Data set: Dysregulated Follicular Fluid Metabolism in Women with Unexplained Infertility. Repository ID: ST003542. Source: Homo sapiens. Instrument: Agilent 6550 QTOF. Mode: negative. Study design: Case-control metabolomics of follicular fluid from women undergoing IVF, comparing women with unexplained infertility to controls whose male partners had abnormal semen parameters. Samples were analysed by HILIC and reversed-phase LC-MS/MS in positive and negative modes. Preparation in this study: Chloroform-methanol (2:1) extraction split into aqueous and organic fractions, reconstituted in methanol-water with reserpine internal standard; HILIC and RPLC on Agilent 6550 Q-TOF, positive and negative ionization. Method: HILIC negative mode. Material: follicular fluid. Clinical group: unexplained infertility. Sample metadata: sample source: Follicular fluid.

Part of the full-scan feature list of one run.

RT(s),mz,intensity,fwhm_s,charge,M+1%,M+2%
1087,280.9376,1.1e3,41,-,-,-
1087,265.8500,6.8e2,56,-,-,-
1087,266.8016,6.0e2,55,-,-,-
1087,137.0266,4.3e2,12,-,-,-
1087,283.2634,4.2e2,50,-,-,-
1087,196.9430,3.9e2,5,-,-,-
1089,330.9200,9.7e2,93,-,-,-
1089,224.8399,5.5e2,46,-,-,-
1093,203.0792,8.9e2,13,-,-,-
1093,260.8153,7.7e2,101,-,-,-
1093,138.9215,6.7e2,23,-,-,-
1093,346.8883,6.4e2,65,-,-,-
1093,201.1042,6.1e2,8,-,-,-
1093,161.9466,5.3e2,13,-,-,-
1093,341.8284,4.9e2,15,-,-,-
1093,150.9467,3.9e2,12,-,-,-
1094,234.9323,1.1e3,6,-,-,-
1094,314.8790,8.3e2,48,-,-,-
1094,138.9168,5.4e2,46,-,-,-
1094,146.9612,3.9e2,17,-,-,-
1095,261.8922,6.9e2,72,-,-,-
1095,354.9934,6.0e2,13,-,-,-
1095,202.9185,5.3e2,19,-,-,-
1095,122.0250,3.7e2,11,-,-,-
1095,297.8221,3.3e2,10,-,-,-
1096,138.9656,3.7e2,14,-,-,-
1097,198.8921,5.7e2,10,-,-,-
1097,177.0416,5.6e2,15,-,-,-
1098,260.9301,1.2e3,42,-,-,-
1098,172.9577,7.4e2,24,-,-,-
1098,254.7688,6.1e2,29,-,-,-
1098,159.8454,4.7e2,82,-,-,-
1098,111.0075,4.1e2,15,-,-,-
1099,201.8335,1.1e3,130,-,-,-
1099,134.8935,7.2e2,26,-,-,-
1099,254.9396,5.8e2,69,-,-,-
1099,313.8798,4.7e2,26,-,-,-
1099,102.9550,3.3e2,8,-,-,-
1101,258.7674,8.6e2,15,-,-,-
1101,152.8571,5.9e2,24,-,-,-
1101,322.7397,3.9e2,10,-,-,-
1101,208.8451,3.5e2,13,-,-,-
1104,406.9023,5.0e2,49,-,-,-
1104,297.8243,3.4e2,9,-,-,-
1105,345.0897,4.0e2,20,-,-,-
1105,138.8691,3.2e2,16,-,-,-
1105,188.9728,3.0e2,11,-,-,-
1106,156.9549,8.2e2,40,-,-,-
1106,255.2345,5.4e2,10,-,-,-
1106,202.8022,3.2e2,11,-,-,-
1108,143.8863,9.1e2,36,-,-,-
1108,170.9872,5.6e2,68,-,-,-
1108,161.9486,5.4e2,40,-,-,-
1108,116.9954,4.3e2,66,-,-,-
1109,263.8536,8.3e2,30,-,-,-
1109,266.7756,5.5e2,12,-,-,-
1109,171.0207,5.2e2,9,-,-,-
1109,178.8245,5.0e2,61,-,-,-
1110,198.9533,1.2e3,83,-,-,-
1110,260.9307,1.1e3,9,-,-,-
1110,206.8218,6.1e2,31,-,-,-
1110,127.0397,5.1e2,35,-,-,-
1110,284.9425,4.0e2,14,-,-,-
1110,279.8594,3.1e2,16,-,-,-
1112,118.0294,1.1e3,96,-,-,-
1112,260.7881,1.0e3,46,-,-,-
1112,180.9736,8.5e2,31,-,-,-
1112,110.9083,5.6e2,13,-,-,-
1112,136.8907,4.8e2,10,-,-,-
1115,115.9210,4.6e2,11,-,-,-
1117,154.9562,1.3e3,62,-,-,-
1117,264.7806,9.9e2,39,-,-,-
1117,150.8868,8.1e2,99,-,-,-
1117,129.8894,6.8e2,15,-,-,-
1117,202.8281,6.4e2,70,-,-,-
1117,316.8761,4.1e2,18,-,-,-
1118,234.9315,1.0e3,36,-,-,-
1118,175.9593,4.4e2,38,-,-,-
1118,270.9662,4.3e2,15,-,-,-
1118,102.9562,3.2e2,9,-,-,-
1118,283.2659,3.1e2,10,-,-,-
1119,201.1017,5.6e2,27,-,-,-
1119,122.0251,4.1e2,13,-,-,-
1120,260.7856,1.2e3,20,-,-,-
1120,260.9285,8.1e2,14,-,-,-
1120,220.9271,7.6e2,36,-,-,-
1120,204.9566,6.1e2,39,-,-,-
1120,114.9901,4.8e2,17,-,-,-
1120,214.9266,4.5e2,18,-,-,-
1121,129.8924,7.7e2,102,-,-,-
1121,296.9088,7.5e2,84,-,-,-
1121,208.9353,5.4e2,40,-,-,-
1121,177.0417,4.6e2,22,-,-,-
1122,200.9182,7.4e2,12,-,-,-
1122,116.0354,7.1e2,43,-,-,-
1122,146.0249,5.3e2,43,-,-,-
1122,206.8231,4.5e2,38,-,-,-
1122,343.8281,4.4e2,25,-,-,-
1122,247.0949,2.5e2,11,-,-,-
1124,246.9263,9.2e2,77,-,-,-
1124,152.9786,8.2e2,79,-,-,-
1124,150.9819,7.0e2,64,-,-,-
1124,208.9091,3.5e2,12,-,-,-
1124,317.8324,2.7e2,17,-,-,-
1127,204.8252,8.0e2,32,-,-,-
1127,127.0038,5.5e2,55,-,-,-
1127,248.9224,3.7e2,45,-,-,-
1127,230.9859,3.7e2,13,-,-,-
1129,200.9208,1.0e3,55,-,-,-
1129,131.8894,6.9e2,83,-,-,-
1129,313.8804,5.6e2,12,-,-,-
1129,264.9918,4.3e2,42,-,-,-
1129,278.9411,3.6e2,21,-,-,-
1130,268.7992,9.6e2,48,-,-,-
1130,148.9496,7.8e2,46,-,-,-
1131,138.9190,6.3e2,32,-,-,-
1131,214.9237,4.1e2,12,-,-,-
1131,152.8576,3.7e2,13,-,-,-
1133,172.9575,7.3e2,11,-,-,-
1133,185.8749,5.1e2,19,-,-,-
1133,262.8557,3.7e2,19,-,-,-
1134,110.9045,5.9e2,12,-,-,-
1134,266.7776,5.3e2,11,-,-,-
1134,146.9615,4.7e2,22,-,-,-
1134,406.9001,3.3e2,6,-,-,-
1134,301.8845,2.9e2,10,-,-,-
1137,152.8840,7.5e2,50,-,-,-
1137,270.7966,6.3e2,24,-,-,-
1137,320.7425,5.0e2,72,-,-,-
1137,311.8809,3.8e2,22,-,-,-
1137,208.8461,3.5e2,15,-,-,-
1137,375.8988,3.1e2,15,-,-,-
1139,260.7825,8.5e2,14,-,-,-
1139,246.9236,6.9e2,8,-,-,-
1139,172.9263,5.3e2,17,-,-,-
1139,354.9960,4.4e2,11,-,-,-
1140,265.8496,1.1e3,22,-,-,-
1140,218.9293,5.3e2,31,-,-,-
1140,255.2336,4.7e2,10,-,-,-
1141,256.9524,1.1e3,43,-,-,-
1141,158.9519,8.4e2,28,-,-,-
1141,254.7708,6.7e2,42,-,-,-
1141,266.8045,6.1e2,13,-,-,-
1141,123.0077,5.2e2,15,-,-,-
1141,186.9158,4.0e2,19,-,-,-
1141,182.9869,4.0e2,16,-,-,-
1141,192.9908,3.4e2,11,-,-,-
1141,138.8599,3.1e2,8,-,-,-
1142,210.9472,1.2e3,17,-,-,-
1144,167.0182,1.3e3,7,-,-,-
1144,315.8331,6.9e2,37,-,-,-
1144,310.8810,6.2e2,61,-,-,-
1144,313.8781,5.2e2,20,-,-,-
1144,183.9108,3.6e2,11,-,-,-
1145,146.0449,1.3e3,7,-,-,-
1145,132.9965,1.3e3,16,-,-,-
1145,314.8796,1.2e3,40,-,-,-
1146,110.9081,6.4e2,34,-,-,-
1146,181.8951,5.0e2,7,-,-,-
1148,356.9907,1.2e3,46,-,-,-
1148,201.8783,3.0e2,13,-,-,-
1150,196.9435,6.4e2,32,-,-,-
1150,341.0102,4.9e2,35,-,-,-
1151,365.0521,6.1e2,23,-,-,-
1151,279.8563,5.5e2,16,-,-,-
1151,134.9879,5.3e2,65,-,-,-
1151,183.9132,5.1e2,65,-,-,-
1152,215.8680,1.1e3,78,-,-,-
1152,115.0024,7.6e2,8,-,-,-
1152,306.0780,6.8e2,8,-,-,-
1152,206.8689,4.8e2,31,-,-,-
1152,256.8241,4.5e2,17,-,-,-
1152,151.9199,4.0e2,12,-,-,-
1153,202.8019,7.6e2,37,-,-,-
1153,365.0219,6.5e2,14,-,-,-
1153,208.8673,5.1e2,26,-,-,-
1153,228.8525,4.7e2,11,-,-,-
1153,339.0165,4.4e2,10,-,-,-
1154,132.0295,1.0e3,13,-,-,-
1154,126.9032,4.9e2,18,-,-,-
1154,239.9035,3.7e2,18,-,-,-
1156,265.8513,8.1e2,10,-,-,-
1156,135.9016,6.8e2,31,-,-,-
1156,229.8724,5.0e2,8,-,-,-
1156,220.9850,4.8e2,30,-,-,-
1156,267.8474,4.7e2,54,-,-,-
1157,247.0974,8.5e2,51,-,-,-
1157,206.9385,7.4e2,14,-,-,-
1157,361.0101,6.8e2,88,-,-,-
1157,198.9030,5.4e2,11,-,-,-
1157,119.9148,5.2e2,17,-,-,-
1157,176.0441,3.5e2,8,-,-,-
1158,158.8922,8.0e2,148,-,-,-
1158,174.0397,7.4e2,71,-,-,-
1158,281.0693,6.5e2,65,-,-,-
1158,261.8458,4.0e2,13,-,-,-
1158,202.1058,3.9e2,22,-,-,-
1158,136.9130,3.5e2,19,-,-,-
1160,187.8730,8.0e2,22,-,-,-
1161,313.0800,5.2e2,20,-,-,-
